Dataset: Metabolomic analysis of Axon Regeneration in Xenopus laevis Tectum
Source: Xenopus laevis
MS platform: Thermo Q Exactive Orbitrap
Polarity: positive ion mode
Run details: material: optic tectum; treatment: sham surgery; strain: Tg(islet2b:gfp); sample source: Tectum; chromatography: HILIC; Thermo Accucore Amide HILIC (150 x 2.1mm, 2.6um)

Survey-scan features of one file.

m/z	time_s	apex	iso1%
95.0607	144	9.4e5	-
69.0453	144	9.1e5	-
305.1560	144	9.0e5	15
346.3092	144	8.9e5	20
263.0880	144	8.9e5	15
203.1749	144	8.8e5	10
337.2394	144	8.4e5	10
273.1663	144	8.3e5	11
118.1226	144	8.3e5	-
102.1279	144	7.7e5	5
324.1501	144	7.7e5	28
261.1300	144	7.5e5	10
118.0862	144	7.4e5	-
228.2679	144	6.7e5	13
326.3770	144	6.5e5	18
132.1017	144	6.4e5	-
81.0452	144	5.9e5	-
75.1003	144	5.7e5	-
316.2108	144	5.6e5	15
365.1560	144	5.5e5	12
318.2781	144	5.3e5	20
116.1070	144	4.8e5	-
409.1820	144	4.6e5	14
123.0790	144	4.6e5	-
130.1588	144	4.5e5	11
342.3356	144	4.5e5	25
153.1382	144	4.5e5	-
597.3380	144	4.5e5	30
321.1300	144	4.4e5	-
141.1382	144	4.3e5	10
631.2989	144	4.1e5	25
337.1452	144	4.1e5	23
314.3042	144	4.0e5	21
296.2938	144	4.0e5	25
553.3120	144	3.9e5	-
100.1123	144	3.9e5	-
132.0030	144	3.8e5	-
348.3249	144	3.8e5	21
312.2886	144	3.7e5	26
240.1797	144	3.7e5	7
119.1178	144	3.7e5	-
368.4239	144	3.7e5	31
587.2730	144	3.6e5	37
285.3271	144	3.4e5	14
641.3641	144	3.4e5	42
277.1131	144	3.4e5	-
121.0162	144	3.3e5	-
87.0920	144	3.3e5	-
144.9818	144	3.2e5	-
366.2910	144	3.2e5	21
208.1173	144	3.1e5	-
453.2080	144	3.0e5	23
319.2945	144	3.0e5	-
81.9883	144	3.0e5	-
509.2860	144	2.9e5	-
675.3251	144	2.9e5	31
215.1248	144	2.9e5	-
285.2891	144	2.8e5	-
313.1975	144	2.8e5	-
270.2783	144	2.8e5	28
205.0788	144	2.7e5	-
313.3202	144	2.7e5	-
338.2597	144	2.6e5	12
277.1040	144	2.5e5	-
472.3617	144	2.5e5	-
527.2729	144	2.4e5	26
340.3200	144	2.4e5	-
102.0551	144	2.4e5	-
543.2468	144	2.3e5	35
242.2834	144	2.3e5	-
233.0779	144	2.3e5	-
91.0544	144	2.3e5	-
320.2937	144	2.1e5	-
271.2735	144	2.1e5	24
331.2079	144	2.1e5	-
97.0763	144	2.1e5	-
299.3048	144	2.1e5	-
155.1441	144	2.1e5	-
158.1535	144	2.1e5	-
330.3144	144	2.0e5	-
537.3380	144	2.0e5	31
127.1228	144	2.0e5	-
195.1222	144	2.0e5	-
719.3516	144	2.0e5	-
302.2833	144	2.0e5	-
374.3404	144	2.0e5	26
371.0911	144	2.0e5	-
251.1845	144	1.9e5	-
665.4642	144	1.9e5	12
499.2206	144	1.9e5	-
94.0654	144	1.9e5	-
270.3146	144	1.8e5	-
121.9743	144	1.8e5	-
497.2342	144	1.8e5	32
786.4742	144	1.7e5	-
449.2858	144	1.7e5	-
483.2467	144	1.7e5	-
280.2991	144	1.7e5	-
101.1075	144	1.7e5	-
254.2834	144	1.6e5	-
90.9769	144	1.6e5	-
729.4161	144	1.5e5	37
272.2938	144	1.5e5	-
146.9800	144	1.5e5	-
541.2604	144	1.5e5	-
186.1847	144	1.5e5	-
188.1640	144	1.5e5	-
228.2315	144	1.5e5	-
173.0780	144	1.4e5	-
368.3511	144	1.4e5	-
239.1481	144	1.4e5	-
172.1691	144	1.4e5	-
763.3772	144	1.3e5	-
205.1906	144	1.3e5	-
129.1384	144	1.3e5	-
214.2159	144	1.2e5	-
336.2731	144	1.2e5	-
462.2965	144	1.2e5	-
268.2108	144	1.2e5	-
88.1124	150	1.0e6	-
105.1104	150	9.5e5	-
136.0614	155	8.0e5	-
146.1169	159	1.1e6	-
153.1383	160	1.4e6	-
147.1206	160	1.4e6	-
432.2791	160	1.4e6	18
349.1823	160	1.3e6	12
620.4351	160	1.3e6	36
104.9925	160	1.3e6	-
318.2783	160	1.2e6	26
365.1563	160	1.2e6	14
296.2940	160	1.2e6	19
342.3359	160	1.1e6	25
119.1179	160	1.1e6	-
314.3045	160	1.1e6	18
566.3440	160	1.1e6	29
196.2055	160	1.0e6	15
610.3700	160	1.0e6	38
488.3568	160	9.9e5	32
270.2785	160	9.9e5	19
97.0764	160	9.8e5	-
597.3385	160	9.8e5	30
664.4612	160	9.4e5	32
242.2836	160	9.2e5	17
321.1302	160	9.2e5	15
182.1900	160	9.1e5	13
368.4241	160	9.1e5	26
553.3125	160	8.9e5	35
328.2320	160	8.8e5	16
409.1823	160	8.8e5	17
313.3204	160	8.7e5	23
312.2888	160	8.7e5	23
144.9819	160	8.7e5	-
195.1224	160	8.5e5	-
277.1133	160	8.4e5	17
654.3961	160	8.4e5	33
631.2995	160	8.3e5	26
641.3648	160	8.1e5	36
476.3051	160	8.1e5	26
195.1488	160	8.0e5	-
69.0454	160	8.0e5	-
366.2911	160	8.0e5	19
337.1454	160	7.9e5	19
240.1799	160	7.7e5	-
348.3251	160	7.6e5	34
587.2732	160	7.6e5	28
205.0790	160	7.4e5	-
127.1229	160	7.3e5	-
101.1076	160	7.3e5	-
522.3179	160	7.1e5	23
698.4221	160	7.0e5	33
251.1847	160	6.9e5	-
154.0720	160	6.9e5	-
114.1278	160	6.8e5	-
158.1537	160	6.8e5	-
160.1329	160	6.8e5	-
159.0274	160	6.7e5	-
393.2083	160	6.7e5	-
493.3122	160	6.7e5	26
270.3147	160	6.6e5	-
285.2895	160	6.6e5	19
208.1175	160	6.5e5	-
271.2737	160	6.4e5	22
708.4874	160	6.4e5	45
129.1385	160	6.2e5	-
509.2864	160	6.1e5	-
91.0545	160	6.1e5	-
313.1977	160	6.1e5	-
277.1043	160	6.1e5	-
239.1484	160	6.0e5	-
114.1108	160	5.9e5	-
312.3617	160	5.9e5	22
453.2084	160	5.9e5	24
155.1442	160	5.9e5	-
258.2784	160	5.9e5	19
520.3313	160	5.8e5	24
172.1692	160	5.7e5	-
331.2081	160	5.7e5	-
372.2581	160	5.7e5	-
685.3907	160	5.6e5	46
543.2472	160	5.5e5	27
299.3051	160	5.4e5	-
89.1159	160	5.4e5	-
340.3203	160	5.4e5	-
330.3145	160	5.2e5	-
215.1250	160	5.2e5	-
302.2836	160	5.1e5	-
338.2598	160	5.1e5	-
675.3255	160	5.1e5	42
188.1641	160	5.0e5	-
291.2157	160	4.8e5	-
186.1849	160	4.8e5	-
144.1381	160	4.8e5	-
138.0489	160	4.6e5	-
497.2344	160	4.6e5	-
537.3381	160	4.6e5	30
444.3306	160	4.4e5	32
374.3407	160	4.4e5	-
280.2993	160	4.4e5	-
228.2317	160	4.3e5	-
719.3517	160	4.3e5	27
478.2917	160	4.3e5	26
102.0553	160	4.2e5	-
285.3274	160	4.2e5	-
106.1114	160	4.2e5	-
437.2345	160	4.2e5	-
752.5132	160	4.1e5	30
200.2005	160	4.0e5	-
193.1332	160	4.0e5	-
94.0655	160	4.0e5	-
324.1501	160	4.0e5	22
155.1175	160	4.0e5	-
172.9794	160	3.9e5	-
254.2836	160	3.9e5	-
174.1486	160	3.8e5	-
449.2860	160	3.8e5	-
368.3512	160	3.8e5	-
121.9744	160	3.8e5	-
108.0809	160	3.7e5	-
541.2606	160	3.7e5	-
122.0964	160	3.7e5	-
527.2734	160	3.7e5	36
729.4174	160	3.6e5	-
581.3644	160	3.6e5	-
146.9800	160	3.5e5	-
272.2577	160	3.5e5	-
371.0913	160	3.5e5	-
212.1487	160	3.4e5	-
483.2473	160	3.4e5	-
472.3619	160	3.4e5	-
150.1275	160	3.3e5	-
763.3784	160	3.3e5	-
242.2472	160	3.3e5	-
742.4482	160	3.2e5	36
155.1539	160	3.2e5	-
193.1809	160	3.2e5	-
222.1695	160	3.1e5	-
564.3575	160	3.1e5	-
202.1797	160	3.1e5	-
71.0820	160	3.0e5	-
272.2940	160	3.0e5	-
183.1488	160	3.0e5	-
786.4747	160	3.0e5	39
88.0761	160	2.9e5	-
210.1346	160	2.9e5	-
90.0917	160	2.9e5	-
296.2424	160	2.9e5	-
214.2161	160	2.8e5	-
316.3202	160	2.8e5	-
283.1745	160	2.8e5	-
140.0679	160	2.8e5	-
230.2473	160	2.8e5	-
84.0642	160	2.7e5	-
481.2605	160	2.7e5	-
159.1126	160	2.7e5	-
175.0013	160	2.7e5	-
255.1561	160	2.7e5	-
115.1230	160	2.7e5	-
416.2842	160	2.6e5	-
240.9666	160	2.6e5	-
340.3928	160	2.6e5	-
126.1276	160	2.6e5	-
99.0556	160	2.6e5	-
499.2211	160	2.5e5	-
796.5398	160	2.5e5	-
148.1329	160	2.5e5	-
148.0965	160	2.4e5	-
137.0649	160	2.4e5	-
81.9883	160	2.4e5	-
82.0530	160	2.4e5	-
465.2603	160	2.4e5	-
195.0984	160	2.4e5	-
169.1696	160	2.4e5	-
571.2995	160	2.4e5	-
128.1432	160	2.4e5	-
560.4139	160	2.4e5	-
516.3884	160	2.3e5	-
356.3149	160	2.3e5	-
136.1119	160	2.2e5	-
165.1383	160	2.2e5	-
506.3231	160	2.2e5	-
387.0862	160	2.2e5	-
625.3902	160	2.2e5	56
145.1333	160	2.2e5	-
156.0418	160	2.2e5	-
97.0400	160	2.2e5	-
615.3253	160	2.2e5	-
212.2004	160	2.2e5	-
162.1274	160	2.1e5	-
200.2368	160	2.1e5	-
143.1177	160	2.1e5	-
276.2682	160	2.1e5	-
525.2870	160	2.0e5	-
328.3200	160	2.0e5	-
209.2008	160	2.0e5	-
336.2733	160	2.0e5	-
176.1430	160	2.0e5	-
181.1332	160	2.0e5	-
308.2422	160	2.0e5	14
272.0997	160	2.0e5	-
495.0892	160	2.0e5	-
133.0758	160	2.0e5	-
608.3835	160	2.0e5	13
334.2863	160	1.9e5	-
405.0525	160	1.9e5	-
119.0854	160	1.9e5	-
117.1023	160	1.9e5	-
169.1332	160	1.9e5	-
180.0585	160	1.9e5	-
173.0781	160	1.8e5	-
294.2787	160	1.8e5	-
439.2211	160	1.8e5	-
85.0765	160	1.8e5	-
176.1390	160	1.8e5	-
240.2681	160	1.8e5	-
376.3564	160	1.8e5	-
277.0773	160	1.8e5	-
250.2006	160	1.7e5	-
405.2600	160	1.7e5	-
585.2863	160	1.7e5	-
340.2570	160	1.7e5	-
462.2967	160	1.7e5	-
146.0185	160	1.6e5	-
280.1902	160	1.6e5	-
106.0864	160	1.6e5	-
138.0911	160	1.6e5	-
669.4167	160	1.6e5	-
278.0669	160	1.6e5	-
550.3494	160	1.6e5	-
460.3102	160	1.6e5	-
340.3567	160	1.6e5	-
425.2859	160	1.6e5	-
303.1409	160	1.5e5	-
421.3160	160	1.5e5	-
252.1434	160	1.4e5	-
479.0944	160	1.4e5	-
99.0920	160	1.4e5	-
196.1441	160	1.4e5	-
286.3096	160	1.4e5	-
129.1021	160	1.4e5	-
181.1695	160	1.4e5	-
259.1146	160	1.4e5	-
286.2730	160	1.4e5	-
198.0972	160	1.3e5	-
550.6271	160	1.3e5	-
190.1069	160	1.3e5	-
807.4041	160	1.3e5	-
830.5005	160	1.3e5	-
604.4402	160	1.3e5	-
183.1619	160	1.3e5	-
145.1697	160	1.3e5	-
428.3359	160	1.2e5	-
374.2610	160	1.2e5	-
394.3227	160	1.2e5	-
289.1404	160	1.2e5	-
138.0660	160	1.2e5	-
105.1104	163	9.8e5	-
113.1073	163	9.5e5	-
178.0718	164	2.0e5	-
279.0925	169	1.1e6	19
136.0615	169	8.8e5	-
217.1041	169	7.2e5	-
282.3147	169	7.0e5	19
118.0862	169	7.0e5	-
337.2394	169	6.3e5	-
159.0274	169	6.2e5	-
175.0012	169	5.1e5	-
118.1226	169	4.8e5	-
273.1663	169	4.7e5	13
352.1812	169	4.5e5	23
261.1300	169	4.4e5	11
316.2108	169	4.3e5	-
154.0719	169	4.0e5	-
203.1749	169	3.7e5	-
132.1017	169	3.7e5	-
138.0488	169	3.0e5	-
116.1070	169	2.6e5	-
215.1248	169	2.5e5	-
153.1382	169	2.5e5	-
240.1798	169	2.3e5	-
